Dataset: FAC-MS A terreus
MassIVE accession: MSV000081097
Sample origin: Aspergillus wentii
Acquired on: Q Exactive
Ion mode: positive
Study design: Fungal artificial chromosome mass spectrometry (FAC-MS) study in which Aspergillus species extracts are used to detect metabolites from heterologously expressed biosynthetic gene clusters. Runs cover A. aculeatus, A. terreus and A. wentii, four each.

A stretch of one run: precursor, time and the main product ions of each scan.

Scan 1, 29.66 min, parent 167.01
**>10%** 84.9601	102.9704	105.0386	125.9861	146.0859
**<10%** 56.9655	73.0653	82.0143	87.0282	91.0231	93.0701	96.0334	96.0421	97.0499	100.0246	102.0220	103.0242	107.0856	110.0576	111.0206	114.0438	118.0463	120.9808	121.1011	124.0730	133.0694	143.9965	145.0169	146.0776	147.0325	147.0498	147.0843	149.0230	149.0958	163.0274

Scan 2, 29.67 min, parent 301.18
**>10%** 154.0747	215.1062	241.1581	285.1841	301.1790
**<10%** 81.0703	95.0858	107.0857	147.0324	147.0799	173.0480	173.0593	175.0639	187.0748	191.0586	197.0955	199.1112	205.1219	220.0487	223.1116	229.1217	231.1377	238.0592	239.1429	239.1781	242.1616	243.1373	255.0298	257.1523	257.1893	265.1581	267.1735	269.0438	283.0596	283.1685	284.1721

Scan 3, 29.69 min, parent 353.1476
**>10%** 173.0482	191.0587	219.0535
**<10%** 59.0498	74.0970	147.0325	192.0620	209.0692	220.0568	237.0640	255.0476	307.1419

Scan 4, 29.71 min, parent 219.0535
**>10%** 129.0221	147.0325	173.0482	191.0586	219.0535
**<10%** 56.9655	84.9965	89.0601	103.0069	121.0173	136.9309	145.0169	148.0358	154.9413	163.0275	165.0431	170.0407	172.9520	173.1320	174.0515	175.0811	192.0620	209.0692

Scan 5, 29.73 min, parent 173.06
**>10%** 96.0334	105.0386	109.1013	118.0463	154.0747
**<10%** 56.9655	67.0548	73.0654	81.0703	82.0180	87.0282	91.0232	95.0858	109.0411	109.0650	114.0438	119.0541	120.0046	122.0192	127.0514	127.0752	129.0098	131.0853	132.0034	132.0616	133.0512	137.0594	140.0591	141.0669	145.0170	145.1010	147.0325	150.0138	155.0697	155.1064	163.0273

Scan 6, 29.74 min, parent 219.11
**>10%** 129.0222	147.0325	173.0482	191.0587
**<10%** 56.9655	84.9965	85.0764	89.0601	103.0069	121.0172	136.9309	145.0171	148.0358	154.9413	163.0275	165.0431	170.0407	172.9520	174.0515	175.0812	192.0620	209.0693

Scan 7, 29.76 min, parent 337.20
**>10%** 189.0905	191.0586	203.0759	219.0535	241.1580	249.1115	259.1686	260.1719
**<10%** 91.0545	95.0858	127.0752	147.0326	159.1165	173.0481	175.0639	175.0811	187.0748	190.0939	192.0619	203.1059	204.0777	209.0689	213.0906	220.0478	220.0580	225.1630	231.1376	237.0640	238.0589	242.1614	255.0302	257.1532	258.1563	283.1689	291.1643	301.1789

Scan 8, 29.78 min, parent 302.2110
**>10%** 154.0747	191.0587	215.1062	216.1096	241.1581	242.1615	285.1842	286.1876	302.2103
**<10%** 95.0859	105.0386	147.0326	147.0800	173.0483	173.0593	175.0639	187.0751	197.0956	205.1219	220.0487	229.1218	238.0590	239.1429	239.1789	243.1376	243.1741	257.1525	257.1894	261.1003	265.1580	266.1619	267.1734	270.0471	283.1686	284.1722	285.2196

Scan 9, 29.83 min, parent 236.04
**>10%** 147.0325	154.9413	172.9518	173.0481	191.0586	219.0534
**<10%** 81.0703	95.0858	101.0599	103.0069	109.1013	119.0855	129.0221	133.1009	136.9308	144.9944	154.0746	159.0647	160.9739	161.0957	163.0048	165.0430	172.9427	175.0636	175.1477	177.9572	179.1062	189.0204	191.0209	195.0443	195.9678	207.0310	208.0341	209.0691	217.1944	236.0436

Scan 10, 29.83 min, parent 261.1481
**>10%** 147.0325	173.0482	191.0586	192.0620	219.0535	220.0569
**<10%** 56.9655	95.0858	103.0069	129.0222	148.0358	154.0747	154.9412	159.1166	165.0431	173.1322	174.0515	175.0638	175.0810	187.1477	188.0773	193.0546	193.0634	193.0739	197.1319	203.0586	209.0692	215.1427	220.0482	220.0663	221.0580	233.1532	237.0640	238.0586	243.1373	261.1479

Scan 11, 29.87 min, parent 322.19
**>10%** 157.0491	173.0480	180.0076	189.0204	189.0907	191.0585	203.0586	207.0310	219.0536	249.0778	278.0804
**<10%** 69.0705	84.9602	115.0391	116.9632	143.9866	147.0325	149.0231	161.9971	163.0049	175.0637	175.0812	190.0283	190.0747	203.0761	204.0621	206.0237	208.0341	211.0798	216.1083	221.0694	225.1135	234.0549	241.1578	259.1686	279.0888

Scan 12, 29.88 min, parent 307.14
**>10%** 147.0325	173.0482	189.0204	191.0586	207.0310	289.1063
**<10%** 59.0499	69.0704	73.0654	81.0704	89.0601	95.0858	103.0070	115.0755	121.1011	129.0224	149.0231	154.0746	165.0434	180.0073	187.1117	189.0787	192.0622	199.0747	208.0341	209.0690	209.1169	215.1063	219.0537	220.9913	239.0014	247.1078	263.1163	279.1113	290.1090	307.1411

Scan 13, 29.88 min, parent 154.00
**>10%** 91.0231	96.0334	105.0385	114.0437
**<10%** 56.9655	67.0547	71.9524	73.0653	74.0686	81.0703	82.0179	84.9965	87.0282	89.0600	90.0633	93.0701	95.0858	100.0282	100.9911	103.0068	107.0856	109.0410	109.1013	111.0806	113.9636	118.0462	118.0942	119.0539	127.0514	129.0221	132.0617	136.1045	140.0590	141.0668	145.0168	147.0324

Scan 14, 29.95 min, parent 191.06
**>10%** 59.0498	105.9631	108.9043	110.0087	128.0190	147.0325	149.0230	149.9304	149.9524	150.0262	191.0586
**<10%** 56.9655	57.0706	73.0653	82.0142	100.0245	101.0599	103.0068	103.9557	105.0385	105.9539	119.0491	121.1010	121.9661	123.9642	131.0853	135.1165	145.0169	145.1008	149.0473	163.0273	167.9765	168.0362	173.0480	173.0956	174.0546

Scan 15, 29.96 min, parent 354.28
**>10%** 59.0499	173.0482	191.0587	192.0620	219.0536	220.0569
**<10%** 57.0342	73.0474	74.0969	81.0703	91.0546	91.0577	95.0858	103.0068	103.0756	109.1012	117.0911	129.0222	147.0326	157.0832	174.0516	175.1327	193.0636	209.0696	221.0492	221.0585	236.0440	237.0641	238.0675	241.1581	256.0496	257.0452	279.0760	285.0089	307.1422	308.1452

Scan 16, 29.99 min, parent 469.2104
**>10%** 135.1013	147.0325	157.0832	173.0482	191.0587	241.1582	335.1234	407.2105	451.1998	452.2025	469.2107
**<10%** 72.9449	73.0654	86.0968	89.0601	90.0548	91.0545	105.0702	129.0222	148.8692	175.0807	192.0620	219.0538	243.1363	253.1940	283.1678	291.1262	291.7805	299.1984	303.0062	317.2103	323.1142	353.1252	371.1346	423.2215	455.9045

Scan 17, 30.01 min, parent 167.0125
**>10%** 84.9601	102.9704	105.0386	125.9861	146.0859
**<10%** 56.9655	73.0653	82.0142	83.0345	84.0118	85.0137	91.0231	93.0702	96.0334	96.0421	97.0499	100.0246	101.0525	102.0221	103.0242	107.0856	109.0649	110.0576	111.0206	111.0654	114.0437	118.0462	120.9808	121.1011	124.0730	132.0704	143.9965	147.0499	147.0843	149.0230	149.0957

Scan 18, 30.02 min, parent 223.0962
**>10%** 149.0231	168.0365	177.0543
**<10%** 88.0761	105.0388	113.9638	119.0016	141.9584	150.0264	151.0255	159.0313	177.0422	178.0579	180.0461	195.0518

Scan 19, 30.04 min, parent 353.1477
**>10%** 173.0482	191.0587	219.0535
**<10%** 59.0499	147.0326	192.0621	209.0694	220.0568	237.0640	255.0475	307.1420

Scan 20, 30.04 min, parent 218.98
**>10%** 129.0221	147.0325	173.0481	191.0586
**<10%** 56.9655	84.9965	89.0601	103.0068	105.0386	121.0172	136.9308	145.0168	148.0359	154.9413	163.0270	165.0431	170.0410	172.9518	173.1322	174.0514	175.0812	192.0619	209.0692

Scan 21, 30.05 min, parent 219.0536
**>10%** 129.0222	147.0325	165.0431	173.0482	191.0587	219.0536
**<10%** 56.9655	84.9965	89.0601	103.0069	121.0172	136.9309	145.0169	148.0356	154.9413	163.0275	170.0409	172.9520	174.0514	175.0812	188.0775	192.0621	209.0693

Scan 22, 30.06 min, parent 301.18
**>10%** 154.0747	215.1062	241.1581	285.1842	301.1789
**<10%** 81.0703	95.0859	105.0385	147.0801	173.0482	173.0594	175.0638	187.0751	191.0585	197.0957	199.1116	205.1218	213.1269	220.0486	223.1115	229.1218	238.0592	239.1428	242.1615	243.1373	255.1740	257.1532	257.1893	261.1006	265.1581	267.1737	269.0438	270.0469	283.0598	283.1685	284.1722

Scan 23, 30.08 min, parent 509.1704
**>10%** 277.0964	278.1036	451.1995
**<10%** 123.0551	173.0482	191.0586	219.0533	249.1015	250.1097	261.1016	279.1076	291.7812	407.2103	415.1283	469.2108	509.1701

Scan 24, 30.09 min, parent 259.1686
**>10%** 147.0325	173.0481	191.0586	199.1113	219.0534	241.1581
**<10%** 103.0068	107.9506	129.0221	131.9502	136.9308	154.9413	165.0431	171.0800	172.9520	173.0956	175.0638	175.0811	175.1115	177.9572	189.0906	195.9679	200.1145	209.0691	212.1191	214.0746	237.0639	242.1615	259.1686

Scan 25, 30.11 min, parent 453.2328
**>10%** 157.0831	175.0812	191.0588	241.1580	391.2322	392.2349	435.2225	436.2258
**<10%** 86.0969	90.0567	95.0858	116.0706	118.0862	123.1164	173.0480	176.0822	181.0489	195.0281	236.0433	242.1617	257.1528	259.1690	271.0252	291.1250	291.7862	303.0054	318.9782	327.0768	331.1520	335.1166	353.1264	358.0011	369.1235	389.0382	408.0842	453.2333

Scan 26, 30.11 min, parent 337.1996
**>10%** 189.0906	191.0586	203.0759	219.0535	241.1581	242.1614	249.1115	259.1686	260.1720
**<10%** 55.0005	69.0705	81.0704	95.0858	127.0753	144.1016	147.0325	173.0481	175.0640	175.0812	187.0750	190.0939	203.1060	204.0775	214.9169	220.0485	220.0571	225.1634	231.1375	255.0201	255.0320	257.1527	258.1564	283.1689	291.1642	295.0848	301.1790

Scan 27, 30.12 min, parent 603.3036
**>10%** 191.0585	407.2096	451.1997	452.2029	469.2103
**<10%** 113.9773	147.0325	148.8660	173.0483	214.0701	241.1579	245.0686	271.0255	406.9483	408.2131	425.2204	455.9135	470.2137

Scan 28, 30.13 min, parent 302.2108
**>10%** 154.0747	215.1063	216.1095	241.1582	285.1842	286.1877
**<10%** 81.0703	95.0858	105.0387	147.0325	147.0802	173.0483	173.0595	175.0640	187.0750	191.0587	197.0956	199.1117	205.1219	215.1406	220.0489	225.1268	229.1219	238.0592	239.1422	239.1790	242.1615	243.1376	243.1747	257.1526	257.1897	265.1579	266.1613	267.1739	283.1682	302.2103

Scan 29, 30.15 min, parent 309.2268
**>10%** 59.0499	227.0585	245.0691
**<10%** 57.0342	60.0532	81.0703	91.0546	95.0858	101.0599	109.1014	117.0910	121.1013	123.1167	154.0745	159.1169	173.0483	191.0587	209.0480	219.0539	222.0315	228.0626	243.0875	246.0730	247.1319	263.0800

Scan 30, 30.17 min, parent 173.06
**>10%** 96.0333	105.0385	109.1012	132.0033	132.0616	154.0745
**<10%** 67.0548	69.0704	73.0653	81.0703	82.0179	87.0281	91.0231	95.0857	109.0409	109.0648	114.0437	118.0462	119.0540	120.0045	122.0191	127.0513	129.0097	129.0306	131.0853	133.0512	137.0594	140.0590	141.0667	145.0168	145.1008	147.0323	150.0138	155.0697	155.1061	163.0272

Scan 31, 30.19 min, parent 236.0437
**>10%** 147.0325	154.9413	172.9519	173.0481	191.0586	219.0535
**<10%** 56.9655	69.0705	81.0704	89.0601	95.0858	101.0599	103.0068	105.0700	107.0857	109.1013	119.0854	129.0221	133.1010	136.9308	160.9739	161.0958	163.0048	165.0430	175.1477	177.9573	179.1062	181.9998	189.0204	191.0208	195.0444	195.9674	207.0309	209.0692	217.1949	236.0436

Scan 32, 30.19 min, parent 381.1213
**>10%** 173.0481	191.0583	219.0537	219.0900	241.1580	247.0847	257.1531	285.1843	335.1173	341.0923	341.1703
**<10%** 81.0703	90.0550	91.0546	95.0860	97.0652	113.9772	147.0325	159.1163	175.0808	187.0815	187.1479	189.0906	199.1108	215.1067	227.1423	259.1689	271.0245	279.0530	286.1866	291.1266	303.0052	309.1364	353.1261	354.1299	371.1362

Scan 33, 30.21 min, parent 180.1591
**>10%** 56.9655	97.9916	116.0020
**<10%** 57.0706	70.0657	73.0290	74.9759	79.0547	81.0704	89.0601	93.0702	95.0858	96.0335	98.9756	98.9949	100.9912	105.0337	105.0386	107.0705	107.0857	116.9860	119.0016	119.0855	121.1012	123.0441	123.0804	135.0803	135.1167	140.0591	145.0169	153.1020	163.0275	163.0752	163.1114	163.1327	163.1479

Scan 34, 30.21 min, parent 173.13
**>10%** 96.0334	105.0386	118.0462	132.0617	154.0747
**<10%** 67.0548	73.0653	81.0704	82.0180	87.0282	91.0231	95.0858	109.0412	109.0649	109.1013	114.0438	119.0541	120.0046	122.0192	127.0514	129.0098	129.0306	131.0854	132.0034	133.0514	137.0595	140.0591	141.0668	145.0168	145.1010	147.0325	150.0138	155.0700	155.1063	163.0273	173.1322

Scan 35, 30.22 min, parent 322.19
**>10%** 157.0492	180.0077	189.0205	191.0588	203.0586	207.0311	249.0777	278.0805
**<10%** 60.0451	69.0705	81.0703	84.9602	116.9635	143.9865	149.0231	154.0746	159.1164	161.9971	163.0050	173.0482	175.0639	175.0811	188.1513	190.0287	204.0620	206.0233	208.0342	219.0535	220.0388	221.0693	234.0543	234.1565	241.1579	242.1616	243.1640	279.0873

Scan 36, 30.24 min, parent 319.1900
**>10%** 116.0707	233.1532	241.1581	242.1615	301.1791
**<10%** 60.0451	70.0657	117.0740	119.0856	153.0908	157.0493	157.1010	159.1165	161.0958	171.0801	173.0959	173.1322	175.1115	175.1478	187.1478	189.0907	191.0587	199.1114	203.1427	215.1063	215.1426	243.0688	259.1688	260.1723	261.0792	261.1478	279.0897	283.1687	284.1720	302.1826	319.1893

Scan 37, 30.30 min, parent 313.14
**>10%** 91.0546	149.0230	154.0747
**<10%** 92.0579	150.0263	173.0481	173.1321	187.1476	191.0586	215.1426	216.1084	233.1530	241.1581	271.0251	272.0283

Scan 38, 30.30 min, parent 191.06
**>10%** 59.0498	105.9631	108.9043	110.0088	128.0191	147.0325	149.0230	149.9304	149.9524	150.0263	191.0587
**<10%** 56.9655	57.0706	73.0654	100.0246	101.0599	103.0068	103.9557	105.0337	105.0386	105.9540	109.1012	119.0491	123.9643	129.0221	131.0853	135.1165	145.0169	145.1008	149.0474	151.0347	163.0273	167.9768	173.0482	173.0957	174.0547

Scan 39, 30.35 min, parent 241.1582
**>10%** 199.1112	241.1580
**<10%** 59.0499	69.0704	81.0704	89.0600	90.9606	95.0858	98.9756	103.0755	105.0336	105.0386	106.0370	108.9710	154.0747	155.0719	157.0642	164.0775	166.0045	167.0718	168.0616	171.0800	173.0957	177.0668	182.0771	185.0958	188.0771	191.0585	195.0515	197.0823	198.1036	200.1145	201.1028	212.1191	213.1273	226.1345

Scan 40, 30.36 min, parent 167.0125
**>10%** 84.9601	102.9705	105.0386	125.9862	146.0860
**<10%** 56.9655	73.0654	82.0143	83.0345	84.0118	85.0138	93.0702	93.9844	96.0335	96.0421	97.0500	100.0246	101.0524	102.0221	103.0242	107.0857	110.0576	111.0207	111.0564	111.0654	114.0438	120.9808	121.1012	124.0731	129.0396	132.0704	143.9966	147.0499	147.0844	149.0231	149.0958
